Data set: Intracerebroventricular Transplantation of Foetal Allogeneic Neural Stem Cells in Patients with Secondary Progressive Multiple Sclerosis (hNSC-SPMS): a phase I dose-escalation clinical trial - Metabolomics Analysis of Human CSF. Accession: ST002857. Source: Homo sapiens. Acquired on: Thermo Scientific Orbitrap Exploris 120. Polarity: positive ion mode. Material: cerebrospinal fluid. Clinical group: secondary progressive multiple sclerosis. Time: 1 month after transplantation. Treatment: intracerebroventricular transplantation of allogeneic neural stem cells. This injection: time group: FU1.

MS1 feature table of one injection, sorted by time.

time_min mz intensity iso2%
1.90 155.1067 7.7e4 -
1.90 117.9597 7.4e4 -
1.90 119.5230 6.5e4 -
1.90 217.1798 6.4e4 -
1.90 178.9907 6.4e4 -
1.90 225.1123 5.4e4 -
1.91 273.1673 3.3e5 -
1.91 156.9906 1.7e5 -
1.91 109.1014 1.4e5 -
1.91 223.1693 1.2e5 -
1.91 269.1376 1.2e5 -
1.91 172.0055 6.0e4 -
1.91 213.1597 3.8e5 -
1.91 142.5095 2.1e5 -
1.91 211.1308 1.4e5 -
1.91 153.1274 8.2e4 -
1.91 146.0812 7.5e4 -
1.91 311.1466 6.4e4 -
1.91 153.9934 5.9e4 -
1.91 487.1098 5.1e4 -
1.91 241.1799 4.7e4 -
1.91 307.1154 4.3e4 -
1.92 246.2428 7.2e5 -
1.92 118.5278 4.6e5 -
1.92 137.1325 2.3e5 -
1.92 175.0341 2.2e5 -
1.92 68.9935 1.9e5 -
1.92 445.2774 1.4e5 -
1.92 116.0151 1.1e5 -
1.92 171.9847 9.3e4 -
1.92 521.1353 8.5e4 -
1.92 282.2792 6.5e4 -
1.92 235.0940 5.5e4 -
1.92 253.1045 5.4e4 -
1.92 159.1128 5.2e4 -
1.92 151.0754 4.8e4 -
1.92 656.2266 4.7e4 -
1.92 123.0554 3.8e4 -
1.92 172.9563 3.1e5 -
1.92 441.2461 3.0e5 -
1.92 285.2038 8.0e4 -
1.92 135.1169 5.5e4 -
1.92 299.0617 5.5e4 -
1.92 213.1485 4.9e4 -
1.92 285.1307 4.6e4 -
1.92 152.0706 4.2e4 -
1.92 181.1223 4.1e4 -
1.92 209.1174 4.0e4 -
1.92 175.9805 3.9e4 -
1.93 140.0683 4.5e5 -
1.93 520.1391 1.4e5 -
1.93 327.2167 1.2e5 -
1.93 239.1616 1.2e5 -
1.93 309.1309 5.8e4 -
1.93 181.0859 4.6e4 -
1.93 199.0965 4.3e4 -
1.93 194.0299 2.6e5 -
1.93 367.2092 2.5e5 -
1.93 171.0139 2.4e5 -
1.93 269.2112 2.0e5 -
1.93 291.1957 1.2e5 -
1.93 138.0550 7.3e4 -
1.93 337.1623 6.5e4 -
1.93 174.0292 5.2e4 -
1.93 423.2952 5.1e4 -
1.93 95.0857 3.9e4 -
1.93 153.0546 3.9e5 -
1.93 267.1566 2.6e5 -
1.93 127.1119 1.2e5 -
1.93 265.0354 1.1e5 -
1.93 225.0429 1.1e5 -
1.93 227.1642 9.5e4 -
1.93 145.1223 8.0e4 -
1.93 259.1541 7.6e4 -
1.93 277.1046 6.2e4 -
1.93 223.0938 5.5e4 -
1.93 339.1416 5.2e4 -
1.93 225.1485 4.2e4 -
1.94 90.0085 3.1e5 -
1.94 345.2272 3.1e5 -
1.94 158.0634 2.3e5 -
1.94 287.0174 1.2e5 -
1.94 201.1121 6.6e4 -
1.94 105.5201 6.6e4 -
1.94 298.2458 4.0e4 -
1.94 131.9299 3.8e4 -
1.94 159.9692 6.3e5 -
1.94 191.0710 4.4e5 -
1.94 223.9884 3.6e5 -
1.94 302.0200 3.4e5 -
1.94 140.1071 3.3e5 -
1.94 158.9640 2.6e5 -
1.94 199.1693 2.6e5 -
1.94 180.9898 2.3e5 -
1.94 119.0138 1.8e5 -
1.94 110.5188 1.8e5 -
1.94 135.0030 1.6e5 -
1.94 195.9935 1.6e5 -
1.94 283.0304 1.5e5 -
1.94 181.9882 1.3e5 -
1.94 186.9810 1.3e5 -
1.94 201.9910 1.2e5 -
1.94 174.9534 1.1e5 -
1.94 139.9634 1.1e5 -
1.94 178.0394 9.6e4 -
1.94 341.0335 8.5e4 -
1.94 138.9954 8.0e4 -
1.94 185.9834 7.4e4 -
1.94 327.2530 7.1e4 -
1.94 636.1484 6.6e4 -
1.94 649.1245 5.4e4 -
1.94 270.2145 4.2e4 -
1.94 200.9957 3.8e4 -
1.95 150.0445 6.7e5 -
1.95 169.0347 4.6e5 -
1.95 633.1506 4.0e5 -
1.95 166.1121 3.5e5 -
1.95 343.2116 3.2e5 -
1.95 151.0241 2.8e5 -
1.95 192.0506 2.7e5 -
1.95 279.1203 2.2e5 -
1.95 207.0867 1.9e5 -
1.95 139.9880 1.5e5 -
1.95 152.9949 1.3e5 -
1.95 174.0401 1.1e5 -
1.95 132.5313 1.1e5 -
1.95 207.0175 9.9e4 -
1.95 708.1700 8.3e4 -
1.95 140.9618 6.0e4 -
1.95 595.1558 5.8e4 -
1.95 80.9479 5.1e4 -
1.95 151.1117 5.0e4 -
1.95 114.9672 4.7e4 -
1.95 798.1633 4.5e4 -
1.95 271.1529 4.4e4 -
1.95 281.0996 4.0e4 -
1.95 130.5334 3.0e5 -
1.95 111.5221 2.9e5 -
1.95 331.2093 2.1e5 -
1.95 309.2271 7.3e4 -
1.95 285.2424 5.1e4 -
1.95 241.1435 4.4e4 -
1.95 239.1278 4.1e4 -
1.96 519.1391 3.0e5 -
1.96 131.5336 2.5e5 -
1.96 371.2404 2.2e5 -
1.96 702.2140 1.5e5 -
1.96 349.2585 1.5e5 -
1.96 295.2269 1.4e5 -
1.96 313.2375 1.1e5 -
1.96 331.2480 9.8e4 -
1.96 704.2119 6.4e4 -
1.96 354.9320 4.2e4 -
1.96 107.0705 1.8e5 -
1.96 207.0991 9.5e4 -
1.96 247.2268 8.4e4 -
1.96 293.1359 7.6e4 -
1.96 101.0963 6.9e4 -
1.96 89.0599 6.7e4 -
1.96 128.1071 6.6e4 -
1.96 192.1746 6.2e4 -
1.96 171.1014 5.4e4 -
1.96 243.1955 5.4e4 -
1.96 283.1540 5.3e4 -
1.96 353.1574 5.0e4 -
1.96 195.1379 4.9e4 -
1.96 199.9879 4.6e4 -
1.96 170.1176 4.1e4 -
1.96 284.2948 4.0e4 -
1.96 159.1128 3.9e4 -
1.97 177.1274 7.1e5 -
1.97 367.2092 3.9e5 -
1.97 123.9645 3.6e5 -
1.97 105.9538 1.5e5 -
1.97 239.0889 7.4e4 -
1.97 237.1097 7.1e4 -
1.97 257.1368 7.0e4 -
1.97 631.1924 6.9e4 -
1.97 184.4854 5.2e4 -
1.97 611.1686 4.1e4 -
1.97 109.5218 3.7e5 -
1.97 207.1591 3.3e5 -
1.97 110.5205 3.0e5 -
1.97 327.2167 2.4e5 -
1.97 112.5198 1.1e5 -
1.97 267.1201 9.9e4 -
1.97 520.3402 6.4e4 -
1.97 669.1753 4.6e4 -
1.97 295.1884 4.0e4 -
1.98 251.1616 3.7e5 -
1.98 211.1693 8.9e4 -
1.98 269.1386 8.8e4 -
1.98 175.0899 6.9e4 -
1.98 303.0584 6.1e4 -
1.98 119.0295 5.6e4 -
1.98 381.1886 5.2e4 -
1.98 291.1204 4.1e4 -
1.98 103.9555 2.6e5 -
1.98 91.0575 2.5e5 -
1.98 73.0468 2.1e5 -
1.98 131.0888 1.4e5 -
1.98 555.1764 1.3e5 -
1.98 145.9792 8.9e4 -
1.98 152.1070 6.1e4 -
1.98 223.1304 5.9e4 -
1.98 279.1566 5.2e4 -
1.98 340.2847 4.5e4 -
1.98 115.0730 6.2e5 -
1.98 233.0785 3.3e5 -
1.98 179.0637 1.5e5 -
1.98 703.2146 8.2e4 -
1.98 153.1274 8.0e4 -
1.98 249.1096 8.0e4 -
1.98 227.1279 7.3e4 -
1.98 328.1417 6.1e4 -
1.98 111.0806 5.2e4 -
1.98 429.0888 4.6e4 -
1.99 121.9663 5.6e5 -
1.99 183.0781 3.2e5 -
1.99 237.0440 2.4e5 -
1.99 301.2851 1.2e5 -
1.99 217.0811 9.8e4 -
1.99 307.1515 8.0e4 -
1.99 213.1849 7.0e4 -
1.99 268.0631 6.5e4 -
1.99 349.1623 5.2e4 -
1.99 309.1674 4.6e4 -
1.99 379.1729 4.5e4 -
1.99 339.1784 4.3e4 -
1.99 113.5175 4.3e4 -
1.99 230.2479 3.5e5 -
1.99 139.0754 1.1e5 -
1.99 167.9985 9.1e4 -
1.99 305.1359 6.5e4 -
1.99 147.9774 5.0e4 -
1.99 224.9885 4.0e4 -
1.99 487.1097 3.9e4 -
2.00 350.2227 3.2e5 -
2.00 309.2035 8.2e4 -
2.00 351.1779 5.0e4 -
2.00 363.1778 5.0e4 -
2.00 365.1573 4.0e4 -
2.00 161.0961 3.9e5 -
2.00 222.1464 1.8e5 -
2.00 323.1466 8.6e4 -
2.00 99.0807 8.2e4 -
2.00 556.1725 7.7e4 -
2.00 200.1645 7.5e4 -
2.00 288.2533 6.0e4 -
2.00 325.1623 5.8e4 -
2.00 241.1435 5.3e4 -
2.00 323.1831 3.9e4 -
2.01 229.2162 1.3e5 -
2.01 272.2584 1.2e5 -
2.01 295.1514 1.1e5 -
2.01 389.2512 9.8e4 -
2.01 250.6188 9.1e4 -
2.01 537.1498 7.6e4 -
2.01 179.1067 7.0e4 -
2.01 297.1675 6.8e4 -
2.01 241.1798 5.9e4 -
2.01 151.1230 3.8e5 -
2.01 145.1335 1.7e5 -
2.01 130.5217 1.5e5 -
2.01 369.2636 1.3e5 -
2.01 544.3463 1.2e5 -
2.01 383.2042 8.5e4 -
2.01 367.1730 4.6e4 -
2.01 385.1836 4.4e4 -
2.01 353.1571 4.3e4 -
2.02 361.0796 5.2e5 -
2.02 420.7636 2.6e5 -
2.02 90.0085 2.5e5 -
2.02 230.1056 1.4e5 -
2.02 433.2977 1.2e5 -
2.02 434.3058 1.0e5 -
2.02 229.1435 1.0e5 -
2.02 251.1253 9.0e4 -
2.02 544.1006 6.5e4 -
2.02 335.1467 5.8e4 -
2.02 116.5243 5.5e4 -
2.02 87.0806 5.3e4 -
2.02 441.1888 4.6e4 -
2.02 545.0973 4.5e4 -
2.02 362.8530 4.2e4 -
2.02 225.1849 4.2e4 -
2.02 196.0168 4.0e4 -
2.02 99.0139 3.0e5 -
2.02 422.3114 2.9e5 -
2.02 171.1492 2.1e5 -
2.02 443.2405 9.6e4 -
2.02 221.1147 7.1e4 -
2.02 407.7558 6.7e4 -
2.02 610.1845 4.9e4 -
2.02 181.1223 4.4e4 -
2.02 554.1762 3.1e5 -
2.02 521.1184 2.0e5 -
2.02 365.1935 8.6e4 -
2.02 491.0506 6.5e4 -
2.02 281.1725 4.6e4 -
2.02 397.2383 4.2e4 -
2.02 319.1516 3.9e4 -
2.02 255.1587 3.8e4 -
2.03 628.1952 5.3e5 -
2.03 145.0760 3.4e5 -
2.03 213.1418 1.8e5 -
2.03 414.2697 1.4e5 -
2.03 137.1074 1.2e5 -
2.03 245.2112 7.0e4 -
2.03 780.2292 6.4e4 -
2.03 311.1464 4.7e4 -
2.03 383.2410 4.6e4 -
2.03 632.1908 3.8e4 -
2.03 161.0812 3.8e5 -
2.03 523.1152 5.6e4 -
2.04 538.1448 3.7e5 24
2.04 199.1305 1.4e5 -
2.04 522.1186 8.1e4 -
2.04 183.9883 6.0e4 -
2.04 453.1889 3.8e4 -
2.04 413.2664 5.2e5 -
2.04 230.2478 3.9e5 -
2.04 630.1921 1.7e5 -
2.04 263.1253 1.2e5 -
2.04 256.2998 9.2e4 -
2.04 258.1700 7.0e4 -
2.04 283.1904 4.6e4 -
2.04 214.2528 4.6e4 -
2.05 279.0393 6.9e5 -
2.05 415.0524 5.1e5 16
2.05 227.2005 2.7e5 -
2.05 267.1928 1.5e5 -
2.05 231.0933 1.2e5 -
2.05 321.1672 8.9e4 -
2.05 339.1414 7.8e4 -
2.05 385.3332 5.5e4 -
2.05 434.2735 4.9e4 -
2.05 197.1536 4.7e4 -
2.05 179.1430 4.0e4 -
2.05 186.1308 3.2e5 -
2.05 357.0492 2.5e5 -
2.05 543.1004 1.7e5 -
2.05 338.2666 1.1e5 -
2.05 561.1281 1.0e5 -
2.05 397.3245 9.2e4 -
2.05 237.1459 7.1e4 -
2.05 215.1641 6.8e4 -
2.05 358.0482 5.2e4 -
2.05 307.1878 5.0e4 -
2.05 141.0911 4.8e4 -
2.05 421.7713 4.6e4 -
2.05 244.5117 4.4e4 -
2.05 788.6717 3.9e4 -
2.05 359.0287 3.8e4 -
2.06 214.1801 1.3e5 -
2.06 265.1409 1.3e5 -
2.06 759.6381 1.1e5 -
2.06 420.2898 9.1e4 -
2.06 271.1904 7.7e4 -
2.06 359.0464 5.3e4 -
2.06 183.9874 4.6e4 -
2.06 209.1536 5.4e5 -
2.06 365.2775 5.1e5 -
2.06 236.1621 2.2e5 -
2.06 311.1829 1.6e5 -
2.06 243.1591 8.3e4 -
2.06 447.2929 7.7e4 -
2.06 351.2142 7.1e4 -
2.06 377.1934 4.2e4 -
2.06 335.1830 4.1e4 -
2.07 391.2844 5.6e5 -
2.07 398.3408 2.5e5 -
2.07 384.3249 2.0e5 -
2.07 443.1993 1.5e5 -
2.07 293.1722 8.4e4 -
2.07 426.1939 7.9e4 -
2.07 311.2201 6.1e4 -
2.07 411.1886 5.8e4 -
2.07 742.1961 5.7e4 -
2.07 433.1707 4.5e4 -
2.07 776.2328 5.1e5 47
2.07 789.6211 1.9e5 -
2.07 511.1870 8.3e4 -
2.07 287.2217 8.2e4 -
2.07 125.0962 7.5e4 -
2.07 151.1118 5.3e4 -
2.07 400.3380 5.1e4 -
2.07 163.9905 4.5e4 -
2.07 420.7916 4.1e4 -
2.07 311.1465 4.0e4 -
2.07 302.3054 5.2e5 -
2.07 375.2118 4.2e5 -
2.07 213.6004 3.6e5 -
2.07 277.1282 3.2e5 -
2.07 761.5891 2.5e5 -
2.07 318.3004 1.9e5 -
2.07 277.2162 1.2e5 -
2.07 185.1172 1.0e5 -
2.07 815.6914 7.6e4 -
2.07 195.1379 6.1e4 -
